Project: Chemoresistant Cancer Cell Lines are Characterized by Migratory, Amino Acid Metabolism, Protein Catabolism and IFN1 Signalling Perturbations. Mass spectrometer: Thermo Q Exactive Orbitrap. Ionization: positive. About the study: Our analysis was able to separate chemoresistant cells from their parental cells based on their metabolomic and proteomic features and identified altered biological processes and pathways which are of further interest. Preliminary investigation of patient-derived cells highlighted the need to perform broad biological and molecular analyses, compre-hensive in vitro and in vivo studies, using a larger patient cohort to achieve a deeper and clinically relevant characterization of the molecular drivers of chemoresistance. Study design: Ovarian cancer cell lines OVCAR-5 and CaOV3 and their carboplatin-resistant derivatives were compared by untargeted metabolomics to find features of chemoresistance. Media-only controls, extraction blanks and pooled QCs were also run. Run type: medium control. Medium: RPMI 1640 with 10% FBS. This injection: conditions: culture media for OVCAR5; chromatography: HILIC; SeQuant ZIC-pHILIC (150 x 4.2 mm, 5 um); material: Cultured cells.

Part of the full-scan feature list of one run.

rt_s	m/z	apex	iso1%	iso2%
422	195.123	2.2e6	-	-
422	686.570	1.0e6	-	-
422	212.149	6.4e5	-	-
422	331.202	5.1e5	-	-
423	145.001	1.6e6	-	-
423	340.217	1.2e6	-	-
424	522.356	2.4e6	44	-
424	682.574	2.3e6	-	-
424	144.960	1.6e6	-	-
424	695.128	1.1e6	-	-
424	97.684	5.0e5	-	-
425	239.139	2.9e6	-	-
425	589.645	2.1e6	-	-
425	724.568	1.8e6	-	-
425	454.848	1.4e6	-	-
425	771.506	1.2e6	-	-
425	453.429	1.0e6	-	-
425	518.322	9.9e5	-	-
425	356.279	9.3e5	-	-
426	498.402	3.2e6	37	-
426	341.764	2.9e6	-	-
426	525.375	1.8e6	-	-
426	773.504	1.0e6	-	-
426	784.060	8.1e5	-	-
428	684.572	2.0e6	-	-
428	419.773	1.1e6	-	-
428	243.088	1.0e6	-	-
428	249.157	1.9e6	-	-
428	461.857	1.9e6	-	-
428	113.335	1.8e6	-	-
428	905.677	1.6e6	-	-
428	453.096	9.0e5	-	-
428	351.751	8.2e5	-	-
428	169.876	7.7e5	-	-
429	100.112	2.5e6	-	-
429	326.378	1.9e6	-	-
429	227.677	1.9e6	-	-
429	91.053	1.4e6	-	-
429	322.867	1.4e6	-	-
429	324.866	1.3e6	-	-
429	421.055	1.3e6	-	-
429	419.057	9.5e5	-	-
430	633.239	3.0e6	-	-
430	236.185	2.5e6	-	-
430	160.043	2.4e6	-	-
430	161.071	1.8e6	-	-
430	175.087	1.8e6	-	-
430	332.331	1.7e6	-	-
430	216.159	1.4e6	-	-
430	335.106	1.2e6	-	-
430	232.118	1.0e6	-	-
430	92.058	8.5e5	-	-
431	372.249	3.3e6	-	-
431	528.202	3.1e6	-	-
431	288.921	2.5e6	-	-
431	160.097	2.3e6	-	-
431	526.374	2.2e6	-	-
431	97.040	2.1e6	-	-
431	161.092	2.0e6	-	-
431	237.134	2.0e6	-	-
431	150.058	2.0e6	-	-
431	224.059	1.7e6	-	-
431	265.130	1.5e6	-	-
431	277.118	1.4e6	-	-
432	290.919	2.4e6	-	-
432	226.004	2.0e6	-	-
432	172.097	1.7e6	-	-
432	139.098	1.6e6	-	-
432	449.905	1.3e6	-	-
432	165.114	1.0e6	-	-
432	377.045	9.6e5	-	-
432	179.090	8.4e5	-	-
432	447.906	8.3e5	-	-
433	140.082	1.8e6	-	-
433	201.986	1.7e6	-	-
433	351.250	1.4e6	-	-
433	813.681	7.9e5	-	-
434	270.041	1.7e6	-	-
434	358.974	1.3e6	-	-
436	202.180	1.9e6	-	-
436	332.122	1.4e6	-	-
436	149.023	9.5e5	-	-
436	279.939	9.4e5	-	-
436	366.045	9.2e5	-	-
436	336.180	7.0e5	-	-
437	146.996	1.4e6	-	-
437	146.960	1.3e6	-	-
437	277.941	7.4e5	-	-
437	703.573	7.1e5	-	-
437	233.876	6.5e5	-	-
437	145.004	3.3e6	-	-
437	145.029	1.7e6	-	-
437	147.002	1.5e6	-	-
437	144.958	1.5e6	-	-
437	412.783	1.4e6	-	-
437	760.582	9.2e5	-	-
437	113.071	8.2e5	-	-
437	116.071	8.1e5	-	-
437	705.224	7.5e5	-	-
437	146.933	7.5e5	-	-
437	220.129	7.4e5	-	-
437	146.956	7.1e5	-	-
437	326.823	4.8e5	-	-
438	144.934	1.4e6	-	-
438	356.279	7.0e5	-	-
439	246.170	3.1e6	-	-
439	131.962	1.1e6	-	-
439	176.092	5.5e5	-	-
439	241.154	5.4e5	-	-
440	146.990	2.9e6	-	-
440	355.112	2.2e6	-	-
440	330.123	2.1e6	-	-
440	171.993	8.7e5	-	-
440	419.773	8.2e5	-	-
440	564.204	7.4e5	-	-
440	279.159	5.4e5	-	-
441	242.880	1.3e6	-	-
441	397.081	1.1e6	-	-
441	262.924	8.5e5	-	-
441	179.090	6.8e5	-	-
441	240.794	5.9e5	-	-
441	129.958	5.4e5	-	-
442	244.878	1.3e6	-	-
442	242.792	8.2e5	-	-
443	146.992	2.6e6	-	-
443	368.139	1.1e6	-	-
443	142.086	8.6e5	-	-
443	145.008	8.5e5	-	-
443	232.191	7.1e5	-	-
444	391.072	1.5e6	-	-
444	144.934	1.3e6	-	-
444	233.939	1.1e6	-	-
444	189.066	6.2e5	-	-
444	103.951	5.6e5	-	-
445	147.027	9.0e5	-	-
446	145.005	3.2e6	-	-
446	309.127	2.1e6	-	-
446	196.884	1.9e6	-	-
446	151.861	9.1e5	-	-
446	336.253	8.0e5	-	-
446	333.811	6.8e5	-	-
446	235.080	5.3e5	-	-
447	144.963	2.9e6	-	-
447	146.961	1.7e6	-	-
447	369.112	5.1e5	-	-
447	373.233	3.2e6	-	-
447	338.342	9.7e5	-	-
447	241.998	9.3e5	-	-
448	249.185	5.6e5	-	-
448	172.116	5.2e5	-	-
449	91.054	7.3e5	-	-
449	90.091	6.9e5	-	-
450	100.112	6.0e5	-	-
451	233.092	1.0e6	-	-
451	595.640	8.1e5	-	-
451	332.331	5.6e5	-	-
452	727.207	9.5e5	-	-
452	146.935	7.8e5	-	-
452	260.009	7.5e5	-	-
452	332.929	6.1e5	-	-
453	184.097	6.6e5	-	-
454	139.050	2.6e6	-	-
454	120.044	6.0e5	-	-
454	279.159	5.4e5	-	-
455	227.187	7.6e5	-	-
455	144.066	6.7e5	-	-
455	118.082	5.3e5	-	-
456	146.968	1.6e6	-	-
456	389.968	7.9e5	-	-
457	788.614	9.9e5	-	-
457	121.040	9.7e5	-	-
457	153.860	8.8e5	-	-
457	202.107	9.1e5	-	-
457	166.981	8.3e5	-	-
457	243.103	6.6e5	-	-
457	209.165	5.1e5	-	-
458	120.056	1.3e6	-	-
458	195.077	1.3e6	-	-
458	586.187	1.1e6	-	-
458	564.204	7.0e5	-	-
458	453.188	6.4e5	-	-
460	156.077	5.1e5	-	-
461	145.001	3.1e6	-	-
461	391.967	7.9e5	-	-
461	303.969	6.8e5	-	-
462	124.076	1.9e6	-	-
462	134.081	1.0e6	-	-
463	450.895	2.6e6	-	-
463	541.826	1.1e6	-	-
463	256.300	8.2e5	-	-
463	198.078	7.7e5	-	-
464	199.091	1.9e6	-	-
464	454.891	1.2e6	-	-
464	170.117	5.1e5	-	-
465	286.103	8.7e5	-	-
465	91.054	6.6e5	-	-
465	249.184	6.5e5	-	-
465	724.570	6.4e5	-	-
466	396.249	2.2e6	-	-
466	210.899	1.6e6	-	-
466	346.145	1.3e6	-	-
466	271.119	9.6e5	-	-
466	273.059	9.1e5	-	-
466	300.040	7.4e5	-	-
466	391.966	7.1e5	-	-
467	124.039	1.5e6	-	-
467	362.965	1.1e6	-	-
467	103.950	7.1e5	-	-
467	369.111	6.3e5	-	-
467	637.386	2.2e6	-	-
467	170.062	1.9e6	-	-
467	170.109	1.6e6	-	-
467	302.039	5.2e5	-	-
468	244.263	9.8e5	-	-
468	113.071	7.0e5	-	-
468	195.082	6.9e5	-	-
469	147.000	1.3e6	-	-
469	146.965	9.7e5	-	-
469	340.739	7.4e5	-	-
469	788.615	5.0e5	-	-
470	144.934	1.4e6	-	-
470	207.076	8.7e5	-	-
471	413.288	9.4e5	-	-
471	462.152	9.1e5	-	-
471	146.060	7.5e5	-	-
472	377.145	1.5e6	-	-
472	389.968	8.3e5	-	-
472	147.025	6.1e5	-	-
473	482.214	2.0e6	-	-
473	638.388	1.0e6	-	-
473	289.097	7.3e5	-	-
473	229.059	6.4e5	-	-
473	478.166	4.7e5	-	-
474	113.035	7.2e5	-	-
474	267.077	5.8e5	-	-
475	144.103	7.1e5	-	-
475	186.076	6.3e5	-	-
475	483.210	6.1e5	-	-
476	190.108	1.4e6	-	-
476	166.980	7.8e5	-	-
476	503.714	5.1e5	-	-
477	227.187	7.9e5	-	-
477	171.149	6.1e5	-	-
477	503.194	9.0e5	-	-
477	103.952	8.5e5	-	-
477	391.966	6.5e5	-	-
477	419.773	6.0e5	-	-
477	461.857	5.2e5	-	-
477	138.066	4.9e5	-	-
478	102.055	3.2e6	-	-
478	238.915	1.9e6	-	-
478	227.064	1.1e6	-	-
479	144.973	3.0e6	-	-
479	209.165	7.1e5	-	-
479	224.914	5.9e5	-	-
480	109.041	7.0e5	-	-
480	276.144	5.5e5	-	-
481	158.081	1.7e6	-	-
481	383.217	1.1e6	-	-
481	142.086	1.1e6	-	-
481	421.055	6.4e5	-	-
481	456.352	5.6e5	-	-
481	118.082	5.0e5	-	-
482	151.062	2.3e6	-	-
482	128.953	8.6e5	-	-
482	217.107	5.5e5	-	-
482	702.495	5.2e5	-	-
483	312.130	7.9e5	-	-
483	172.116	6.5e5	-	-
483	202.107	5.9e5	-	-
483	226.913	5.7e5	-	-
484	283.104	3.1e6	-	-
484	410.138	1.9e6	-	-
484	242.792	6.7e5	-	-
484	221.035	6.5e5	-	-
484	305.966	5.1e5	-	-
485	206.081	3.3e6	16	-
485	141.114	2.5e6	-	-
485	160.097	1.1e6	-	-
485	146.936	7.5e5	-	-
485	303.968	6.6e5	-	-
485	252.123	5.7e5	-	-
486	419.058	9.8e5	-	-
486	351.250	8.0e5	-	-
486	453.189	7.0e5	-	-
486	156.077	6.6e5	-	-
487	145.005	3.0e6	-	-
487	147.004	1.3e6	-	-
487	233.876	8.4e5	-	-
487	316.284	7.3e5	-	-
487	147.085	7.6e5	-	-
488	272.233	9.3e5	-	-
489	144.937	1.6e6	-	-
489	229.082	8.1e5	-	-
490	147.026	8.3e5	-	-
491	144.966	2.3e6	-	-
491	242.880	1.3e6	-	-
491	162.055	9.1e5	-	-
491	351.752	7.2e5	-	-
491	332.122	7.1e5	-	-
491	144.103	7.0e5	-	-
492	145.001	3.2e6	-	-
492	146.964	9.8e5	-	-
492	338.342	5.8e5	-	-
492	271.119	5.3e5	-	-
492	233.954	5.3e5	-	-
494	316.137	1.2e6	-	-
494	331.253	8.6e5	-	-
494	113.071	6.7e5	-	-
494	239.102	5.5e5	-	-
494	100.112	5.4e5	-	-
495	144.966	2.1e6	-	-
495	104.959	8.5e5	-	-
495	123.955	7.0e5	-	-
495	193.095	6.1e5	-	-
496	145.869	7.7e5	-	-
496	240.794	5.7e5	-	-
496	333.811	5.6e5	-	-
497	256.300	4.9e5	-	-
498	125.953	6.7e5	-	-
498	419.773	5.3e5	-	-
498	215.035	1.9e6	-	-
498	237.108	1.7e6	-	-
498	205.064	8.8e5	-	-
499	154.050	2.3e6	-	-
499	250.051	2.0e6	-	-
499	265.139	1.0e6	-	-
499	151.097	7.4e5	-	-
499	276.144	7.2e5	-	-
499	116.071	6.4e5	-	-
499	221.035	6.2e5	-	-
499	242.064	5.1e5	-	-
500	113.035	6.0e5	-	-
500	130.050	5.7e5	-	-
500	305.966	4.9e5	-	-
501	145.001	3.0e6	-	-
501	184.061	1.2e6	-	-
501	217.033	9.4e5	-	-
501	172.097	5.2e5	-	-
502	150.112	1.7e6	-	-
502	144.934	1.2e6	-	-
502	374.749	1.1e6	-	-
502	119.090	8.5e5	-	-
502	421.054	7.7e5	-	-
502	258.074	7.5e5	-	-
502	153.859	6.2e5	-	-
502	209.165	5.5e5	-	-
503	453.188	9.1e5	-	-
503	202.071	8.1e5	-	-
503	682.518	5.5e5	-	-
504	144.961	3.3e6	-	-
504	186.113	3.0e6	-	-
504	145.006	2.2e6	-	-
505	146.968	1.7e6	-	-
505	305.124	8.3e5	-	-
505	90.091	7.4e5	-	-
505	340.739	7.1e5	-	-
506	227.677	1.2e6	-	-
506	293.113	9.0e5	-	-
506	591.645	6.7e5	-	-
507	172.116	7.2e5	-	-
507	461.210	6.2e5	-	-
508	197.129	2.8e6	-	-
508	235.888	8.5e5	-	-
508	176.092	7.6e5	-	-
508	132.066	1.7e6	-	-
508	594.209	1.6e6	-	-
508	147.000	1.2e6	-	-
508	246.114	1.0e6	-	-
508	184.097	8.7e5	-	-
508	316.284	8.7e5	-	-
509	137.046	1.8e6	-	-
509	788.616	7.8e5	-	-
509	279.159	5.7e5	-	-
510	596.208	1.7e6	-	-
510	433.203	1.7e6	-	-
510	134.027	7.5e5	-	-
510	227.103	5.2e5	-	-
511	214.100	1.4e6	-	-
511	257.113	1.4e6	-	-
511	267.174	1.1e6	-	-
511	472.376	1.0e6	-	-
511	231.134	9.8e5	-	-
511	357.117	6.4e5	-	-
512	202.108	1.9e6	-	-
512	194.085	1.4e6	-	-
512	576.224	1.4e6	-	-
512	300.204	1.3e6	-	-
512	443.224	1.2e6	-	-
513	212.116	1.1e6	-	-
513	241.155	1.1e6	-	-
513	324.092	6.1e5	-	-
514	572.227	2.7e6	38	-
514	441.227	1.4e6	-	-
514	165.058	7.3e5	-	-
514	162.113	5.6e5	-	-
515	353.081	2.9e6	-	-
515	196.064	2.4e6	-	-
515	353.057	1.9e6	-	-
515	227.085	1.5e6	-	-
